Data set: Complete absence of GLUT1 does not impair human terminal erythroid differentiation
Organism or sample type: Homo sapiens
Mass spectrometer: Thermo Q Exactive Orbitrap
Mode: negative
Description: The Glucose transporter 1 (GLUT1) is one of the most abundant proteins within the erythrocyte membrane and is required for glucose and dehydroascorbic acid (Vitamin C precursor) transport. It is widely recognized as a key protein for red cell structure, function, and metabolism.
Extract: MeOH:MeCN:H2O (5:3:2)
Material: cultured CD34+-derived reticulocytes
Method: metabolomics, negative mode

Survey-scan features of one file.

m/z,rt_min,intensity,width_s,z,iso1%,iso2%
364.0262,0.49,8.3e4,2,-,-,-
342.0439,0.50,6.1e5,3,1,13,2
419.9873,0.50,4.2e5,2,1,20,-
663.1141,0.50,2.8e5,2,1,27,6
320.0620,0.51,7.6e6,3,1,12,2
302.0514,0.51,5.7e6,3,1,13,2
240.0509,0.51,1.5e6,3,1,11,1
216.0506,0.51,3.8e5,3,1,10,-
422.0873,0.51,3.1e5,3,1,15,5
586.0213,0.51,2.6e5,2,1,14,4
110.0231,0.51,2.2e5,2,1,6,-
172.0604,0.51,1.6e5,3,1,8,-
159.5263,0.51,1.5e5,3,2,16,-
608.0035,0.51,1.4e5,2,1,18,5
641.1318,0.51,1.3e5,2,1,31,6
284.0409,0.51,1.2e5,3,1,12,-
286.9337,0.51,1.0e5,3,-,-,-
364.8770,0.51,8.8e4,2,-,-,-
166.9739,0.51,8.7e5,5,1,4,1
579.0267,0.51,5.3e5,3,1,18,5
304.0785,0.51,1.3e5,6,1,10,-
660.0583,0.51,1.2e5,2,1,16,-
289.0677,0.51,1.0e5,6,-,-,-
271.0569,0.51,7.7e4,6,1,12,-
264.9517,0.52,4.2e6,4,1,3,-
338.9884,0.52,1.5e6,5,1,8,3
506.0545,0.52,2.1e5,2,1,16,-
530.9108,0.52,1.4e5,2,1,7,6
482.9609,0.52,9.1e4,4,1,14,-
418.0295,0.53,8.9e5,3,1,12,4
434.0065,0.53,3.0e5,3,1,14,8
275.0172,0.53,2.0e5,6,-,-,-
402.9946,0.53,1.3e5,4,1,11,-
611.1444,0.53,4.2e5,5,1,25,13
362.9192,0.53,1.9e5,3,1,4,-
354.0611,0.53,1.7e5,4,-,-,-
399.0459,0.53,9.6e4,4,1,13,7
505.9878,0.54,1.7e6,6,1,11,3
565.0473,0.54,5.4e5,5,1,20,-
302.5333,0.54,4.5e5,3,1,4,-
305.0685,0.54,3.4e5,3,2,24,-
282.9528,0.54,2.8e5,3,1,4,6
194.9265,0.54,2.0e5,3,-,-,-
298.9299,0.54,1.8e5,3,-,-,-
742.0683,0.54,9.1e4,4,1,28,-
303.0354,0.54,7.8e4,3,2,21,-
606.0740,0.55,2.1e6,4,1,20,6
261.0725,0.55,9.7e4,5,-,-,-
192.8930,0.55,8.6e4,4,-,-,-
356.9896,0.55,1.3e5,3,1,8,-
210.0277,0.56,1.6e5,4,-,-,-
266.9568,0.56,1.1e5,5,-,-,-
112.9357,0.56,3.0e6,4,-,-,-
96.9585,0.56,2.2e6,4,-,-,-
133.0128,0.56,2.1e6,4,1,4,1
129.0179,0.56,5.0e5,4,1,6,-
173.0080,0.56,3.4e5,4,1,8,-
114.9315,0.56,3.2e5,4,-,-,-
349.0548,0.56,1.8e5,4,1,12,-
85.0278,0.56,1.7e5,2,-,-,-
98.9543,0.56,9.9e4,4,-,-,-
191.0187,0.57,1.2e7,3,1,7,-
111.0072,0.57,1.6e6,3,1,6,-
184.9846,0.57,1.5e6,5,1,3,2
147.0286,0.57,7.8e5,3,1,6,-
317.0575,0.57,1.1e5,4,1,12,-
393.1084,0.57,1.0e5,3,-,-,-
356.9998,0.57,8.5e4,4,-,-,-
128.9307,0.58,8.8e4,3,-,-,-
158.9241,0.58,9.6e4,2,-,-,-
292.9233,0.58,9.2e4,2,-,-,-
585.0773,0.58,8.5e4,2,-,-,-
426.0220,0.59,1.4e6,4,1,12,3
259.0221,0.59,1.3e6,4,1,6,-
176.9348,0.59,1.2e6,2,-,-,-
168.9896,0.59,1.1e6,3,1,3,-
194.9455,0.59,1.1e6,2,-,-,-
289.0328,0.59,3.1e5,3,-,-,-
300.0486,0.59,2.4e5,3,-,-,-
319.0433,0.59,1.6e5,3,-,-,-
445.0527,0.59,1.5e5,2,-,-,-
343.0908,0.59,1.5e5,2,-,-,-
268.9831,0.59,1.4e5,2,-,-,-
117.0178,0.59,1.4e5,3,-,-,-
391.0945,0.59,1.3e5,2,-,-,-
425.0804,0.59,1.2e5,3,-,-,-
96.9680,0.59,3.6e7,2,1,0,1
132.0288,0.59,9.1e6,2,1,4,1
146.0445,0.59,8.9e6,2,1,6,1
78.9574,0.59,7.2e6,2,-,-,-
171.0052,0.59,5.8e6,2,1,4,-
132.9449,0.59,3.4e6,2,-,-,-
261.0283,0.59,2.6e6,2,1,7,5
251.0703,0.59,1.7e6,2,1,10,5
134.9419,0.59,1.2e6,2,-,-,-
245.0427,0.59,1.0e6,1,1,5,-
88.0388,0.59,9.2e5,3,-,-,-
195.0501,0.59,5.6e5,2,-,-,-
115.0022,0.59,5.1e5,3,-,-,-
308.0984,0.59,5.0e5,1,1,13,-
229.0113,0.59,5.0e5,3,-,-,-
102.0545,0.59,4.7e5,2,-,-,-
87.0071,0.59,4.0e5,3,-,-,-
523.0763,0.59,3.9e5,2,1,21,34
274.1043,0.59,2.7e5,2,-,-,-
211.0006,0.59,2.4e5,1,-,-,-
110.9838,0.59,2.1e5,2,-,-,-
176.0553,0.59,2.0e5,2,-,-,-
140.9744,0.59,1.9e5,1,-,-,-
333.0591,0.59,1.8e5,2,-,-,-
216.9277,0.59,1.8e5,2,-,-,-
193.0228,0.59,1.8e5,3,-,-,-
193.0344,0.59,1.7e5,1,-,-,-
196.8939,0.59,1.7e5,1,-,-,-
158.0446,0.59,1.5e5,1,-,-,-
195.9752,0.59,1.4e5,1,-,-,-
70.9444,0.59,1.4e5,1,-,-,-
241.0114,0.59,1.3e5,2,-,-,-
166.8341,0.59,1.3e5,1,-,-,-
87.9710,0.59,1.3e5,1,-,-,-
174.9458,0.59,1.2e5,1,-,-,-
124.9899,0.59,1.2e5,2,-,-,-
229.0825,0.59,1.1e5,1,-,-,-
250.0928,0.59,9.5e4,2,-,-,-
193.9781,0.59,9.1e4,1,-,-,-
429.0577,0.59,8.6e4,1,-,-,-
174.0397,0.59,8.5e4,3,-,-,-
197.9724,0.59,8.1e4,1,-,-,-
189.0507,0.59,8.0e4,3,-,-,-
179.0550,0.60,8.5e6,2,1,7,1
290.0880,0.60,3.8e6,1,1,12,-
134.8932,0.60,2.7e6,1,-,-,-
253.0860,0.60,2.0e6,1,1,10,5
149.0442,0.60,1.7e6,2,1,6,-
135.0285,0.60,1.5e6,2,1,6,-
104.0338,0.60,1.4e6,2,-,-,-
154.9270,0.60,1.1e6,1,-,-,-
162.0396,0.60,8.5e5,2,1,7,-
111.0185,0.60,8.2e5,1,-,-,-
287.0519,0.60,8.1e5,1,1,11,-
232.0821,0.60,7.1e5,1,1,13,-
347.0397,0.60,6.9e5,1,-,-,-
326.0646,0.60,5.8e5,1,1,7,-
162.8412,0.60,4.8e5,1,-,-,-
105.0178,0.60,3.8e5,2,-,-,-
214.0479,0.60,3.6e5,2,-,-,-
156.9240,0.60,3.6e5,1,-,-,-
200.0556,0.60,3.4e5,1,-,-,-
164.8386,0.60,3.3e5,1,-,-,-
177.0394,0.60,3.2e5,1,-,-,-
311.0449,0.60,3.1e5,1,-,-,-
135.8934,0.60,2.9e5,1,-,-,-
204.0037,0.60,2.9e5,1,-,-,-
165.0395,0.60,2.4e5,3,-,-,-
304.0608,0.60,2.2e5,1,-,-,-
307.0338,0.60,2.1e5,1,-,-,-
130.8878,0.60,2.1e5,1,-,-,-
189.9879,0.60,2.0e5,1,-,-,-
204.0869,0.60,2.0e5,1,-,-,-
99.9242,0.60,1.9e5,1,-,-,-
114.0181,0.60,1.9e5,2,-,-,-
128.8907,0.60,1.7e5,1,-,-,-
190.0711,0.60,1.6e5,1,-,-,-
273.0523,0.60,1.5e5,1,-,-,-
236.0770,0.60,1.5e5,1,-,-,-
136.9162,0.60,1.4e5,1,-,-,-
163.8391,0.60,1.3e5,1,-,-,-
163.0600,0.60,1.3e5,2,-,-,-
318.0762,0.60,1.2e5,1,-,-,-
334.1254,0.60,1.2e5,1,-,-,-
424.1395,0.60,1.2e5,1,-,-,-
165.8362,0.60,1.2e5,1,-,-,-
199.0004,0.60,1.1e5,1,-,-,-
305.0447,0.60,1.1e5,1,-,-,-
146.8654,0.60,9.1e4,1,-,-,-
206.0008,0.60,8.4e4,2,-,-,-
267.0719,0.60,8.3e4,2,-,-,-
106.9793,0.60,8.1e4,2,-,-,-
306.0763,0.60,2.0e7,1,1,11,4
145.0605,0.60,1.4e7,2,1,6,1
92.9264,0.60,1.2e7,1,-,-,-
94.9235,0.60,8.0e6,1,-,-,-
128.0339,0.60,7.8e6,2,1,5,1
89.0228,0.60,6.6e6,2,1,3,1
127.0498,0.60,2.0e6,2,1,5,-
328.0584,0.60,1.9e6,2,1,9,-
150.8854,0.60,1.1e6,1,-,-,-
152.8824,0.60,1.1e6,1,-,-,-
136.8902,0.60,8.5e5,1,-,-,-
131.0448,0.60,8.5e5,1,-,-,-
108.9004,0.60,8.1e5,1,-,-,-
386.0170,0.60,5.4e5,1,-,-,-
110.8974,0.60,5.2e5,1,-,-,-
272.0887,0.60,3.6e5,2,-,-,-
116.9270,0.60,2.5e5,2,-,-,-
377.0855,0.60,2.2e5,2,-,-,-
109.0392,0.60,1.8e5,2,-,-,-
113.0341,0.60,1.7e5,1,-,-,-
468.1290,0.60,1.7e5,1,-,-,-
288.0656,0.60,1.3e5,1,-,-,-
